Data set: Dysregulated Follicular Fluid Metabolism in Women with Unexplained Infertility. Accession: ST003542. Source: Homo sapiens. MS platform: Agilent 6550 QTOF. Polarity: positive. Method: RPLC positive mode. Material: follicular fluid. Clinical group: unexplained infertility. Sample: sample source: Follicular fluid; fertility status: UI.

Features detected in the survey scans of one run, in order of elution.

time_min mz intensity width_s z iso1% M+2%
2.36 129.0533 4.9e2 7 - - -
2.36 225.1503 4.5e2 14 - - -
2.36 279.1555 3.9e2 10 - - -
2.36 180.0673 3.8e2 9 - - -
2.36 169.0494 3.1e2 11 - - -
2.36 540.5921 3.1e2 8 - - -
2.37 195.0872 1.9e3 27 - - -
2.37 147.0534 1.0e3 28 - - -
2.37 125.0692 9.6e2 27 - - -
2.37 247.1096 7.0e2 15 - - -
2.37 290.1579 6.0e2 24 - - -
2.37 201.1018 6.0e2 20 - - -
2.37 286.1274 5.5e2 15 - - -
2.37 195.0374 5.2e2 15 - - -
2.37 125.9854 5.1e2 27 - - -
2.37 145.0382 5.0e2 13 - - -
2.37 180.1011 4.7e2 22 - - -
2.37 158.0796 4.7e2 13 - - -
2.37 176.1011 3.9e2 15 - - -
2.37 218.0217 3.7e2 18 - - -
2.41 149.0953 1.2e3 22 - - -
2.41 215.1245 9.8e2 20 - - -
2.41 194.0800 9.4e2 17 - - -
2.41 257.1472 7.8e2 17 - - -
2.41 183.1110 7.5e2 5 - - -
2.41 248.8049 4.6e2 51 - - -
2.41 126.0634 4.5e2 14 - - -
2.41 189.1258 3.9e2 10 - - -
2.43 217.1534 1.3e3 17 - - -
2.43 168.0651 1.1e3 18 - - -
2.43 240.0781 7.2e2 29 - - -
2.43 211.0908 7.2e2 8 - - -
2.43 134.0654 5.8e2 16 - - -
2.43 436.3382 3.7e2 23 - - -
2.43 314.7762 3.4e2 14 - - -
2.43 196.0653 3.1e2 11 - - -
2.44 135.0526 1.6e3 17 - - -
2.44 218.1737 8.2e2 20 - - -
2.44 186.1115 6.5e2 89 - - -
2.44 101.0592 6.1e2 76 - - -
2.44 310.0754 4.9e2 57 - - -
2.44 209.0295 4.6e2 17 - - -
2.44 198.1201 4.1e2 16 - - -
2.44 250.0855 3.9e2 21 - - -
2.44 334.1054 3.9e2 10 - - -
2.46 154.0487 6.9e3 17 1 13 -
2.46 132.1012 2.3e3 13 - - -
2.46 197.0045 1.4e3 180 - - -
2.46 155.0686 8.9e2 20 - - -
2.46 268.1023 7.0e2 51 - - -
2.46 134.0604 6.1e2 22 - - -
2.46 109.0281 5.5e2 22 - - -
2.46 407.1076 4.9e2 22 - - -
2.46 237.0634 4.1e2 14 - - -
2.46 257.0592 4.1e2 23 - - -
2.46 235.1225 4.0e2 14 - - -
2.50 108.0444 2.4e3 18 - - -
2.50 149.0681 1.5e3 24 - - -
2.50 109.0495 4.4e2 8 - - -
2.50 253.1059 3.9e2 30 - - -
2.50 243.9234 3.8e2 17 - - -
2.53 143.0811 2.0e3 15 - - -
2.53 125.1048 8.2e2 50 - - -
2.53 124.0754 7.8e2 8 - - -
2.53 196.0917 6.0e2 9 - - -
2.53 176.1264 5.4e2 20 - - -
2.53 165.0569 5.2e2 13 - - -
2.53 298.0760 4.2e2 16 - - -
2.55 151.0836 1.3e3 110 - - -
2.55 114.1268 9.8e2 15 - - -
2.55 186.0664 7.9e2 46 - - -
2.55 144.0800 6.0e2 12 - - -
2.55 219.1009 4.6e2 20 - - -
2.55 244.1044 4.0e2 11 - - -
2.55 331.2228 3.8e2 15 - - -
2.55 195.0347 3.3e2 9 - - -
2.56 119.1049 1.8e3 19 - - -
2.56 159.0770 8.0e2 46 - - -
2.56 172.0167 6.6e2 154 - - -
2.56 187.0605 5.6e2 34 - - -
2.56 149.1309 4.3e2 14 - - -
2.56 287.2419 3.9e2 17 - - -
2.58 156.1006 1.0e3 22 - - -
2.58 150.0891 5.4e2 27 - - -
2.58 138.0903 5.0e2 15 - - -
2.58 101.0785 4.0e2 16 - - -
2.62 189.1585 3.2e3 13 1 15 -
2.62 248.1474 2.6e3 17 1 22 -
2.62 109.0644 1.3e3 71 - - -
2.62 137.0660 1.2e3 111 - - -
2.62 126.0544 8.3e2 17 - - -
2.62 229.0839 5.7e2 37 - - -
2.62 151.0411 4.7e2 15 - - -
2.62 374.9778 4.4e2 24 - - -
2.62 101.0202 4.4e2 52 - - -
2.62 133.9281 4.0e2 40 - - -
2.62 150.0562 3.9e2 15 - - -
2.62 175.0176 3.1e2 45 - - -
2.64 125.0962 1.2e3 47 - - -
2.64 200.1269 1.1e3 15 - - -
2.64 213.1209 1.0e3 22 - - -
2.64 119.0593 9.6e2 80 - - -
2.64 247.1128 9.1e2 31 - - -
2.64 251.1601 6.4e2 17 - - -
2.64 157.0667 5.4e2 24 - - -
2.64 253.1504 4.4e2 30 - - -
2.64 338.3389 3.9e2 24 - - -
2.64 372.7352 2.9e2 15 - - -
2.66 223.0942 6.5e2 39 - - -
2.66 316.2330 6.0e2 115 - - -
2.66 256.1137 5.6e2 38 - - -
2.66 211.0893 5.2e2 9 - - -
2.66 171.1118 4.0e2 19 - - -
2.66 540.5913 4.0e2 9 - - -
2.67 179.1058 8.2e2 55 - - -
2.67 190.0495 4.5e2 12 - - -
2.67 213.0714 4.2e2 20 - - -
2.67 273.1085 3.4e2 19 - - -
2.71 201.0722 6.8e3 25 1 11 -
2.71 275.1087 1.3e3 27 - - -
2.71 100.0388 6.2e2 36 - - -
2.71 124.0840 4.3e2 22 - - -
2.71 140.0693 4.2e2 42 - - -
2.71 139.9867 3.9e2 18 - - -
2.71 267.1200 3.5e2 17 - - -
2.71 419.3123 3.5e2 13 - - -
2.71 544.5896 2.9e2 13 - - -
2.74 145.0491 5.1e3 16 - - -
2.74 150.0739 4.5e2 12 - - -
2.74 208.9538 3.9e2 16 - - -
2.78 147.0467 1.3e3 21 - - -
2.78 113.0233 9.6e2 173 - - -
2.78 207.1357 5.1e2 81 - - -
2.78 255.0460 4.6e2 19 - - -
2.78 207.0784 4.2e2 11 - - -
2.78 484.6319 4.2e2 28 - - -
2.78 241.0465 3.8e2 29 - - -
2.78 193.0471 3.5e2 17 - - -
2.82 128.0673 7.7e2 109 - - -
2.82 209.1212 6.2e2 18 - - -
2.82 201.1239 3.8e2 27 - - -
2.82 360.7024 3.7e2 11 - - -
2.82 199.0508 3.5e2 18 - - -
2.82 198.8600 2.3e2 13 - - -
2.83 133.0844 1.2e3 29 - - -
2.83 229.0980 7.8e2 38 - - -
2.83 143.0833 5.3e2 12 - - -
2.85 120.0888 9.8e2 23 - - -
2.85 229.1001 9.4e2 21 - - -
2.85 185.0409 7.5e2 33 - - -
2.85 240.0824 6.4e2 80 - - -
2.85 256.2617 5.8e2 116 - - -
2.85 115.0387 5.2e2 21 - - -
2.85 180.1011 4.8e2 31 - - -
2.85 240.1579 4.6e2 47 - - -
2.85 141.9582 3.3e2 44 - - -
2.85 370.7130 3.2e2 16 - - -
2.85 189.1264 3.1e2 17 - - -
2.87 253.1420 4.3e2 21 - - -
2.90 181.0958 4.2e3 24 - - -
2.90 245.0950 2.0e3 19 - - -
2.90 161.0597 1.3e3 59 - - -
2.90 142.1216 8.8e2 50 - - -
2.90 173.1283 6.3e2 17 - - -
2.90 177.1105 6.1e2 12 - - -
2.90 206.9851 4.4e2 34 - - -
2.90 138.0918 3.3e2 25 - - -
2.90 370.3515 3.2e2 16 - - -
2.90 540.5908 3.1e2 15 - - -
2.90 652.4896 3.1e2 14 - - -
2.94 143.1172 3.0e3 17 - - -
2.94 163.0371 9.5e2 25 - - -
2.94 211.0926 5.5e2 12 - - -
2.94 109.0282 5.4e2 34 - - -
2.94 316.1737 4.8e2 29 - - -
2.94 300.1426 3.9e2 15 - - -
2.94 148.0948 3.6e2 11 - - -
2.94 534.5753 2.3e2 23 - - -
2.98 160.1321 6.5e3 50 - - -
2.98 181.0146 1.3e3 67 - - -
2.98 319.1882 9.0e2 26 - - -
2.98 169.1299 8.3e2 23 - - -
2.98 162.0614 5.9e2 21 - - -
2.98 229.1412 5.6e2 31 - - -
2.98 180.0655 4.9e2 40 - - -
2.98 165.0529 4.8e2 23 - - -
2.98 190.9304 4.4e2 17 - - -
2.98 146.9946 3.9e2 22 - - -
3.02 165.0302 2.9e3 20 - - -
3.02 179.0193 2.1e3 64 - - -
3.02 105.0364 1.4e3 31 - - -
3.02 166.0487 5.7e2 58 - - -
3.02 482.6343 4.2e2 52 - - -
3.02 218.0212 4.1e2 15 - - -
3.02 281.2455 2.8e2 25 - - -
3.06 258.1690 6.3e2 31 - - -
3.06 248.1141 4.8e2 30 - - -
3.06 221.1150 4.7e2 75 - - -
3.06 198.0906 3.5e2 26 - - -
3.11 276.9774 5.3e2 69 - - -
3.11 100.1117 5.0e2 13 - - -
3.15 163.0514 2.2e3 164 - - -
3.15 125.0966 9.5e2 13 - - -
3.15 166.0713 5.7e2 18 - - -
3.15 134.0595 5.1e2 38 - - -
3.15 162.0653 5.0e2 21 - - -
3.19 111.0799 4.1e3 26 - - -
3.19 147.0434 1.4e3 26 - - -
3.19 171.0619 1.2e3 43 - - -
3.19 267.0782 5.4e2 46 - - -
3.19 174.0552 4.9e2 52 - - -
3.19 156.1375 4.4e2 67 - - -
3.19 164.0810 3.9e2 15 - - -
3.19 189.1248 3.5e2 13 - - -
3.19 255.2294 3.2e2 22 - - -
3.22 142.0636 2.1e3 31 - - -
3.22 315.0124 8.6e2 180 - - -
3.22 115.0740 7.5e2 69 - - -
3.22 186.1478 5.9e2 22 - - -
3.22 162.0517 4.8e2 17 - - -
3.27 117.0570 4.0e3 28 - - -
3.27 187.0614 6.9e2 15 - - -
3.27 211.0449 6.8e2 26 - - -
3.27 150.0549 5.2e2 23 - - -
3.27 166.0492 4.7e2 35 - - -
3.27 190.8469 4.6e2 108 - - -
3.27 262.1625 4.1e2 20 - - -
3.27 112.9697 3.7e2 26 - - -
3.27 544.5896 3.6e2 18 - - -
3.30 170.0590 5.5e3 25 - - -
3.30 142.0854 7.4e2 45 - - -
3.30 129.0539 4.3e2 41 - - -
3.30 215.1356 3.7e2 16 - - -
3.32 246.1858 2.4e3 20 - - -
3.32 146.1160 8.3e2 12 - - -
3.36 143.0722 3.6e3 31 - - -
3.36 184.1682 8.0e2 21 - - -
3.36 167.0692 5.7e2 21 - - -
3.36 245.1889 5.2e2 22 - - -
3.39 160.0750 1.2e3 34 - - -
3.39 173.0942 4.4e2 24 - - -
3.39 180.0686 4.4e2 25 - - -
3.39 205.0958 4.4e2 31 - - -
3.39 192.1584 4.1e2 16 - - -
3.41 191.0809 4.8e2 30 - - -
3.41 133.9730 4.3e2 14 - - -
3.41 126.0540 4.2e2 23 - - -
3.46 360.7014 2.9e2 50 - - -
3.50 227.0769 4.7e2 22 - - -
3.50 198.0939 3.9e2 34 - - -
3.50 338.3399 3.2e2 9 - - -
3.51 201.1085 5.0e3 33 - - -
3.51 236.1266 4.3e2 76 - - -
3.53 157.0960 8.3e2 20 - - -
3.53 209.1195 5.1e2 10 - - -
3.53 189.1247 3.6e2 13 - - -
3.53 138.0913 2.9e2 10 - - -
3.56 230.1849 2.0e3 26 1 22 -
3.56 157.0669 5.5e2 11 - - -
3.56 310.0748 4.7e2 48 - - -
3.56 213.0691 4.1e2 8 - - -
3.56 164.0526 4.0e2 10 - - -
3.56 120.1012 3.5e2 10 - - -
3.56 267.0774 3.2e2 8 - - -
3.56 221.0773 3.0e2 6 - - -
3.58 244.1043 3.9e2 50 - - -
3.58 407.1071 3.9e2 77 - - -
3.58 253.1424 3.8e2 7 - - -
3.58 175.0160 3.1e2 14 - - -
3.58 422.6795 3.1e2 20 - - -
3.59 147.0559 1.3e3 8 - - -
3.59 148.0433 5.4e2 16 - - -
3.59 125.0227 5.4e2 34 - - -
3.59 174.0542 4.2e2 12 - - -
3.63 112.0765 1.5e3 27 - - -
3.63 161.0592 8.9e2 25 - - -
3.63 231.0823 5.4e2 23 - - -
3.63 112.9691 4.6e2 53 - - -
3.63 142.9821 4.2e2 26 - - -
3.63 158.1526 4.1e2 12 - - -
3.63 148.0949 3.5e2 18 - - -
3.66 202.1113 6.6e2 32 - - -
3.66 190.9303 4.8e2 39 - - -
3.66 173.0583 4.7e2 32 - - -
3.66 255.1189 3.5e2 11 - - -
3.66 430.6917 2.3e2 14 - - -
3.68 143.9971 9.6e2 17 - - -
3.68 126.0922 7.1e2 24 - - -
3.68 206.9848 5.5e2 38 - - -
3.68 115.0387 3.7e2 15 - - -
3.70 143.0412 1.8e3 90 - - -
3.70 239.0504 8.1e2 48 - - -
3.70 227.0764 5.7e2 15 - - -
3.70 316.1744 5.5e2 20 - - -
3.70 255.0455 3.3e2 21 - - -
3.71 179.0198 2.8e3 73 - - -
3.71 101.0191 4.2e2 38 - - -
3.71 172.9880 4.2e2 18 - - -
3.71 331.2237 3.6e2 39 - - -
3.71 112.9783 3.2e2 12 - - -
3.73 239.0810 2.0e3 185 - - -
3.73 282.0804 6.2e2 30 - - -
3.73 162.0527 5.7e2 10 - - -
3.76 159.1156 8.1e2 106 - - -
3.76 199.0543 5.7e2 22 - - -
3.76 249.1122 5.0e2 13 - - -
3.76 419.3125 3.6e2 25 - - -
3.78 144.0424 7.3e2 27 - - -
3.78 190.0882 6.3e2 18 - - -
3.78 140.0693 4.2e2 8 - - -
3.78 372.7335 3.9e2 12 - - -
3.78 218.0217 3.6e2 36 - - -
3.78 196.0657 3.1e2 26 - - -
3.82 217.1034 7.1e3 27 1 16 -
3.82 209.1273 1.7e3 11 - - -
3.82 245.1274 1.2e3 27 - - -
3.82 534.5758 3.9e2 24 - - -
3.82 254.0956 2.8e2 20 - - -
3.85 124.0389 2.3e3 239 - - -
3.85 187.0933 6.2e2 50 - - -
3.85 100.0387 5.3e2 66 - - -
3.85 197.0298 5.0e2 36 - - -
3.85 188.1266 4.3e2 21 - - -
3.85 192.0173 3.8e2 35 - - -
3.89 201.0723 1.3e3 39 - - -
3.89 147.0544 1.2e3 15 - - -
3.89 325.2900 7.5e2 173 - - -
3.89 283.1495 4.0e2 14 - - -
3.89 147.9467 3.8e2 23 - - -
3.89 166.0500 3.8e2 30 - - -
3.89 115.0168 3.3e2 16 - - -
3.93 211.1429 7.5e3 41 1 16 -
3.93 215.0878 7.5e3 19 1 12 -
3.93 151.0383 6.2e2 35 - - -
3.93 172.0954 4.9e2 33 - - -
3.93 594.5309 3.6e2 13 - - -
3.93 316.9364 3.4e2 27 - - -
3.93 432.6897 3.3e2 32 - - -
3.93 299.1467 3.3e2 13 - - -
3.98 157.0827 1.6e3 65 - - -
3.98 142.0468 1.2e3 112 - - -
3.98 130.0852 1.1e3 21 - - -
3.98 137.0233 8.0e2 140 - - -
3.98 376.2303 6.3e2 24 - - -
3.98 109.0284 6.0e2 46 - - -
3.98 267.0833 4.6e2 29 - - -
3.98 430.6924 3.6e2 20 - - -
3.98 146.9946 3.4e2 24 - - -
3.98 329.1558 2.5e2 23 - - -
4.04 160.1320 3.6e3 39 - - -
4.04 127.0368 1.2e3 37 - - -
4.04 218.0536 7.1e2 14 - - -
4.04 218.1725 7.1e2 19 - - -
4.04 239.1261 5.5e2 24 - - -
4.04 180.0670 5.4e2 42 - - -
4.04 183.1397 4.4e2 25 - - -
4.07 209.1368 5.3e3 14 - - -
4.07 108.0670 1.8e3 115 - - -
4.07 200.0930 1.5e3 156 - - -
4.07 275.1220 1.2e3 14 - - -
4.07 125.0692 1.1e3 40 - - -
4.07 129.0352 9.5e2 14 - - -
4.07 224.1312 4.7e2 24 - - -
4.07 214.9706 2.7e2 11 - - -
4.11 369.3502 9.1e2 286 - - -
4.11 174.1109 6.7e2 108 - - -
4.11 225.0623 5.0e2 11 - - -
4.11 346.2178 4.3e2 14 - - -
4.11 213.0688 4.2e2 36 - - -
4.11 176.0763 3.0e2 37 - - -
4.16 199.0937 1.3e3 46 - - -
4.16 156.1031 1.1e3 22 - - -
4.16 291.1388 9.1e2 19 - - -
4.16 309.2362 8.7e2 37 - - -
4.16 124.0802 6.7e2 39 - - -
4.16 264.1342 6.4e2 49 - - -
4.16 187.0664 5.3e2 30 - - -
4.16 141.9580 4.1e2 41 - - -
4.16 321.2038 4.1e2 22 - - -
4.16 237.0673 3.3e2 22 - - -
4.16 200.1281 3.2e2 20 - - -
4.16 276.1784 3.1e2 14 - - -
4.21 360.1992 3.5e3 18 - - -
4.21 229.0672 2.0e3 17 - - -
4.21 141.0517 1.8e3 139 - - -
4.21 319.1336 1.6e3 17 - - -
4.21 178.0237 1.5e3 150 - - -
4.21 140.1128 8.6e2 30 - - -
4.21 153.0630 8.2e2 22 - - -
4.21 156.1062 8.0e2 76 - - -
4.21 202.1063 7.7e2 18 - - -
4.21 273.1275 7.1e2 19 - - -
4.21 213.1559 6.5e2 20 - - -
4.21 195.0363 5.9e2 104 - - -
4.21 226.1439 4.4e2 11 - - -
4.21 202.1417 4.1e2 19 - - -
4.21 360.7002 3.7e2 38 - - -
4.26 402.2091 6.1e3 18 1 26 -
4.26 209.1628 5.1e3 12 - - -
4.26 249.1557 4.6e3 18 - - -
